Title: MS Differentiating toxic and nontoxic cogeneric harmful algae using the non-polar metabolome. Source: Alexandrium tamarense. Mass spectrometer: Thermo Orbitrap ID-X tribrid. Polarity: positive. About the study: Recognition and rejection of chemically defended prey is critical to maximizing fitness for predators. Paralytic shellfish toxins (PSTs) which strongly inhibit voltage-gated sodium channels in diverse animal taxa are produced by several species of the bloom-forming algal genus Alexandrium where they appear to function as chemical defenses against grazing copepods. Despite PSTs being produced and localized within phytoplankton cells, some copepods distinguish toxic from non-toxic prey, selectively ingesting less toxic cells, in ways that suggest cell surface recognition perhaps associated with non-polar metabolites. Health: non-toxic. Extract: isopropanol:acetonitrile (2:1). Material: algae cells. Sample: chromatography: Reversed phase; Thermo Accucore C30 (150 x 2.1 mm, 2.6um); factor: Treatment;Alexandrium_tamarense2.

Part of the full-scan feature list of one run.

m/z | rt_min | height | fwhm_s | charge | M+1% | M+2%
1116.880 | 6.97 | 6.9e5 | 4 | - | - | -
1020.802 | 6.98 | 4.3e6 | 7 | 1 | 89 | 30
1054.297 | 6.98 | 4.1e6 | 3 | 1 | 76 | 59
976.817 | 6.98 | 9.1e5 | 4 | - | - | -
1778.338 | 6.98 | 7.4e5 | 3 | 1 | 56 | 55
631.564 | 6.98 | 6.5e5 | 3 | - | - | -
839.616 | 6.99 | 3.3e6 | 4 | 1 | 63 | -
948.786 | 6.99 | 2.5e6 | 3 | 1 | 62 | -
863.696 | 6.99 | 2.4e6 | 3 | 1 | 29 | -
810.661 | 6.99 | 2.1e6 | 6 | 1 | 66 | 18
652.624 | 6.99 | 1.3e6 | 3 | 1 | 47 | -
746.630 | 6.99 | 1.2e6 | 4 | - | - | -
1053.831 | 6.99 | 1.2e6 | 4 | - | - | -
1082.309 | 6.99 | 8.2e5 | 3 | 1 | 80 | 79
970.771 | 6.99 | 8.1e5 | 2 | 1 | 63 | -
1753.334 | 6.99 | 7.4e5 | 4 | 1 | 111 | -
1066.844 | 6.99 | 6.5e5 | 8 | - | - | -
1081.308 | 6.99 | 6.1e5 | 3 | - | - | -
896.677 | 6.99 | 5.6e5 | 4 | - | - | -
822.661 | 7.00 | 3.6e6 | 4 | 1 | 49 | 18
878.745 | 7.00 | 1.9e6 | 3 | 1 | 64 | -
852.729 | 7.00 | 1.6e6 | 5 | 1 | 56 | -
1218.948 | 7.00 | 1.5e6 | 3 | 1 | 76 | 32
889.689 | 7.00 | 9.2e5 | 6 | - | - | -
868.703 | 7.00 | 6.7e5 | 4 | - | - | -
952.760 | 7.01 | 4.4e6 | 9 | 1 | 72 | -
1042.805 | 7.01 | 1.0e6 | 4 | 1 | 66 | -
915.706 | 7.01 | 8.7e5 | 7 | 1 | 84 | -
808.703 | 7.02 | 3.0e6 | 4 | 1 | 55 | 27
902.781 | 7.02 | 2.3e6 | 4 | 1 | 58 | -
1068.820 | 7.02 | 2.0e6 | 4 | 1 | 56 | -
892.703 | 7.02 | 1.9e6 | 3 | 1 | 60 | -
734.630 | 7.02 | 1.6e6 | 4 | 1 | 44 | -
992.791 | 7.02 | 1.6e6 | 4 | 1 | 57 | -
846.661 | 7.02 | 1.5e6 | 3 | 1 | 51 | -
878.781 | 7.02 | 1.4e6 | 3 | 1 | 45 | -
695.561 | 7.02 | 1.4e6 | 4 | 1 | 48 | -
682.598 | 7.02 | 1.2e6 | 2 | - | - | -
863.674 | 7.02 | 1.2e6 | 9 | - | - | -
916.797 | 7.02 | 1.0e6 | 5 | 1 | 75 | -
968.828 | 7.02 | 1.0e6 | 9 | 1 | 58 | -
962.781 | 7.02 | 9.3e5 | 5 | - | - | -
930.619 | 7.02 | 8.6e5 | 3 | - | - | -
759.633 | 7.02 | 8.6e5 | 3 | - | - | -
892.797 | 7.02 | 8.3e5 | 4 | - | - | -
1573.968 | 7.02 | 8.1e5 | 3 | 1 | 83 | -
980.828 | 7.02 | 7.9e5 | 8 | - | - | -
768.650 | 7.02 | 7.3e5 | 4 | 1 | 60 | -
854.687 | 7.02 | 7.2e5 | 3 | - | - | -
928.797 | 7.02 | 1.9e6 | 6 | 1 | 57 | 25
928.739 | 7.02 | 1.8e6 | 3 | 1 | 49 | -
876.729 | 7.02 | 1.8e6 | 6 | 1 | 53 | -
874.692 | 7.02 | 1.6e6 | 3 | - | - | -
928.760 | 7.02 | 1.3e6 | 6 | - | - | -
942.755 | 7.02 | 1.2e6 | 4 | 1 | 95 | -
929.616 | 7.02 | 8.8e5 | 5 | - | - | -
955.816 | 7.02 | 8.7e5 | 12 | - | - | -
740.619 | 7.02 | 7.8e5 | 5 | 1 | 56 | -
1005.831 | 7.02 | 7.4e5 | 8 | - | - | -
915.718 | 7.03 | 3.8e6 | 4 | 1 | 15 | 8
784.645 | 7.03 | 2.7e6 | 6 | 1 | 57 | 18
891.647 | 7.03 | 2.2e6 | 7 | 1 | 56 | -
940.739 | 7.03 | 2.0e6 | 3 | - | - | -
987.784 | 7.03 | 7.3e5 | 8 | - | - | -
1755.343 | 7.03 | 6.1e5 | 6 | 1 | 78 | -
936.764 | 7.04 | 3.1e6 | 3 | - | - | -
898.692 | 7.04 | 2.9e6 | 4 | - | - | -
917.663 | 7.04 | 2.2e6 | 4 | 1 | 54 | 23
980.791 | 7.04 | 1.7e6 | 4 | 1 | 72 | -
1832.385 | 7.04 | 1.2e6 | 3 | 1 | 64 | -
991.678 | 7.04 | 9.9e5 | 4 | 1 | 71 | -
832.682 | 7.04 | 9.0e5 | 4 | 1 | 71 | -
1077.758 | 7.04 | 8.5e5 | 4 | - | - | -
1024.854 | 7.04 | 6.8e5 | 4 | - | - | -
959.731 | 7.04 | 6.3e5 | 5 | - | - | -
1347.967 | 7.04 | 6.2e5 | 4 | - | - | -
1831.380 | 7.04 | 6.0e5 | 3 | - | - | -
970.786 | 7.05 | 4.7e6 | 4 | 1 | 88 | 29
996.801 | 7.05 | 4.6e6 | 4 | 1 | 74 | 25
1056.802 | 7.05 | 3.4e6 | 3 | 1 | 63 | -
697.718 | 7.05 | 2.2e6 | 3 | 1 | 60 | -
862.749 | 7.05 | 1.7e6 | 2 | 1 | 52 | -
1070.817 | 7.05 | 1.7e6 | 3 | 1 | 81 | -
711.734 | 7.05 | 1.1e6 | 3 | 1 | 52 | -
918.718 | 7.05 | 1.1e6 | 6 | 1 | 67 | -
1018.786 | 7.05 | 9.3e5 | 3 | 1 | 68 | -
953.800 | 7.05 | 8.8e5 | 4 | - | - | -
1015.758 | 7.05 | 7.5e5 | 2 | - | - | -
990.754 | 7.06 | 4.5e6 | 3 | 1 | 60 | -
742.635 | 7.06 | 3.8e6 | 3 | 1 | 38 | 12
967.678 | 7.06 | 3.6e6 | 4 | 1 | 82 | 27
882.697 | 7.06 | 2.2e6 | 3 | 1 | 68 | -
988.796 | 7.06 | 2.0e6 | 5 | 1 | 87 | -
954.812 | 7.06 | 2.0e6 | 8 | - | - | -
888.765 | 7.06 | 1.7e6 | 2 | - | - | -
978.776 | 7.06 | 1.4e6 | 8 | - | - | -
1004.828 | 7.06 | 1.2e6 | 6 | - | - | -
865.690 | 7.06 | 1.1e6 | 6 | - | - | -
978.812 | 7.06 | 1.1e6 | 5 | 1 | 85 | -
913.768 | 7.06 | 7.6e5 | 6 | - | - | -
1606.154 | 7.06 | 7.0e5 | 3 | 1 | 98 | -
1124.834 | 7.06 | 6.1e5 | 3 | 1 | 74 | -
834.718 | 7.07 | 1.4e6 | 4 | - | - | -
864.707 | 7.07 | 1.3e6 | 2 | - | - | -
1907.411 | 7.07 | 8.6e5 | 3 | 1 | 76 | -
1781.365 | 7.07 | 6.4e5 | 5 | 1 | 124 | -
981.832 | 7.07 | 6.2e5 | 9 | - | - | -
945.611 | 7.07 | 6.0e5 | 2 | - | - | -
1050.785 | 7.08 | 3.8e6 | 3 | 1 | 58 | 20
920.771 | 7.08 | 3.4e6 | 3 | 1 | 61 | -
1056.820 | 7.08 | 2.9e6 | 3 | 1 | 76 | 17
849.680 | 7.08 | 2.6e6 | 4 | - | - | -
1030.806 | 7.08 | 1.5e6 | 4 | 1 | 63 | -
772.645 | 7.08 | 9.4e5 | 5 | 1 | 55 | -
815.675 | 7.08 | 7.8e5 | 7 | - | - | -
892.739 | 7.08 | 6.7e5 | 2 | - | - | -
941.722 | 7.08 | 6.5e5 | 3 | - | - | -
863.716 | 7.08 | 6.3e5 | 4 | - | - | -
890.772 | 7.08 | 5.8e5 | 3 | - | - | -
841.632 | 7.09 | 2.0e6 | 3 | 1 | 43 | -
939.784 | 7.09 | 1.8e6 | 6 | - | - | -
986.772 | 7.09 | 1.8e6 | 5 | - | - | -
716.619 | 7.09 | 1.5e6 | 4 | 1 | 65 | -
811.664 | 7.09 | 1.5e6 | 3 | - | - | -
932.792 | 7.09 | 1.3e6 | 5 | 1 | 52 | -
865.711 | 7.09 | 1.2e6 | 3 | - | - | -
810.719 | 7.09 | 1.1e6 | 4 | 1 | 82 | -
1250.880 | 7.09 | 8.2e5 | 2 | 1 | 110 | -
972.823 | 7.09 | 8.1e5 | 3 | - | - | -
1232.886 | 7.09 | 7.6e5 | 6 | 1 | 83 | -
1055.847 | 7.09 | 5.8e5 | 3 | - | - | -
944.734 | 7.09 | 5.8e5 | 2 | 1 | 75 | -
841.690 | 7.09 | 5.8e5 | 12 | - | - | -
1155.327 | 7.09 | 5.7e5 | 3 | - | - | -
960.765 | 7.10 | 1.5e6 | 9 | - | - | -
990.799 | 7.10 | 7.8e5 | 3 | 1 | 52 | -
1157.326 | 7.10 | 7.3e5 | 3 | - | - | -
964.796 | 7.10 | 7.1e5 | 7 | 1 | 80 | -
946.807 | 7.10 | 7.0e5 | 4 | - | - | -
894.716 | 7.10 | 5.7e5 | 9 | - | - | -
760.645 | 7.11 | 2.9e6 | 4 | 1 | 50 | 14
916.739 | 7.11 | 2.4e6 | 4 | - | - | -
893.663 | 7.11 | 2.1e6 | 4 | 1 | 75 | 21
862.713 | 7.11 | 9.2e5 | 3 | - | - | -
864.677 | 7.11 | 6.3e5 | 7 | - | - | -
766.692 | 7.11 | 6.2e5 | 4 | - | - | -
696.614 | 7.12 | 2.1e6 | 4 | 1 | 43 | -
1810.400 | 7.12 | 1.2e6 | 3 | 1 | 59 | -
994.786 | 7.12 | 1.2e6 | 4 | - | - | -
948.822 | 7.12 | 7.2e5 | 6 | 1 | 65 | -
946.750 | 7.12 | 5.9e5 | 10 | - | - | -
966.755 | 7.13 | 4.4e6 | 4 | 1 | 74 | -
950.723 | 7.13 | 2.4e6 | 4 | 1 | 64 | 26
1859.410 | 7.13 | 1.5e6 | 3 | 1 | 164 | -
810.638 | 7.13 | 1.2e6 | 4 | 1 | 54 | -
794.666 | 7.13 | 1.0e6 | 3 | 1 | 52 | -
840.687 | 7.13 | 6.3e5 | 8 | - | - | -
830.724 | 7.13 | 6.3e5 | 3 | - | - | -
1864.367 | 7.13 | 6.0e5 | 3 | - | - | -
859.700 | 7.13 | 6.0e5 | 3 | - | - | -
854.745 | 7.13 | 4.4e6 | 4 | 1 | 57 | 21
993.694 | 7.13 | 3.6e6 | 3 | 1 | 58 | 24
1016.770 | 7.13 | 2.5e6 | 4 | - | - | -
642.603 | 7.13 | 2.3e6 | 4 | 1 | 54 | -
933.738 | 7.13 | 1.5e6 | 3 | - | - | -
1909.428 | 7.13 | 1.5e6 | 2 | 1 | 111 | 63
909.716 | 7.13 | 1.1e6 | 4 | 1 | 61 | -
974.838 | 7.13 | 9.8e5 | 3 | 1 | 88 | -
1758.368 | 7.13 | 9.5e5 | 4 | - | - | -
1080.823 | 7.13 | 8.5e5 | 10 | 1 | 67 | -
929.616 | 7.13 | 7.8e5 | 3 | 1 | 50 | -
1001.742 | 7.13 | 7.7e5 | 4 | - | - | -
1342.083 | 7.13 | 6.8e5 | 3 | - | - | -
647.559 | 7.13 | 6.6e5 | 3 | - | - | -
884.704 | 7.13 | 6.4e5 | 3 | 1 | 70 | -
989.857 | 7.13 | 6.0e5 | 3 | - | - | -
1807.382 | 7.14 | 1.1e6 | 4 | 1 | 112 | 96
891.705 | 7.14 | 9.2e5 | 7 | - | - | -
668.619 | 7.14 | 7.9e5 | 3 | - | - | -
947.788 | 7.14 | 7.6e5 | 3 | - | - | -
1000.739 | 7.14 | 6.2e5 | 3 | - | - | -
1082.836 | 7.15 | 5.2e6 | 4 | 1 | 69 | -
948.786 | 7.15 | 4.2e6 | 4 | 1 | 59 | 34
1096.851 | 7.15 | 3.5e6 | 4 | 1 | 79 | -
834.719 | 7.15 | 3.0e6 | 6 | 1 | 48 | 17
824.677 | 7.15 | 2.6e6 | 4 | 1 | 51 | -
1018.864 | 7.15 | 2.0e6 | 4 | 1 | 60 | -
1070.836 | 7.15 | 1.9e6 | 4 | 1 | 71 | -
748.645 | 7.15 | 1.9e6 | 4 | 1 | 41 | 34
976.739 | 7.15 | 1.5e6 | 3 | 1 | 70 | -
1022.802 | 7.15 | 1.4e6 | 3 | 1 | 92 | -
1032.880 | 7.15 | 1.3e6 | 3 | 1 | 73 | -
904.797 | 7.15 | 9.3e5 | 6 | - | - | -
1857.396 | 7.15 | 9.2e5 | 3 | 1 | 147 | -
1092.880 | 7.15 | 7.9e5 | 2 | - | - | -
708.593 | 7.15 | 7.3e5 | 4 | - | - | -
1014.813 | 7.15 | 7.2e5 | 4 | - | - | -
1832.385 | 7.15 | 6.9e5 | 2 | - | - | -
1113.877 | 7.15 | 6.0e5 | 4 | 1 | 53 | -
754.692 | 7.15 | 5.9e5 | 4 | - | - | -
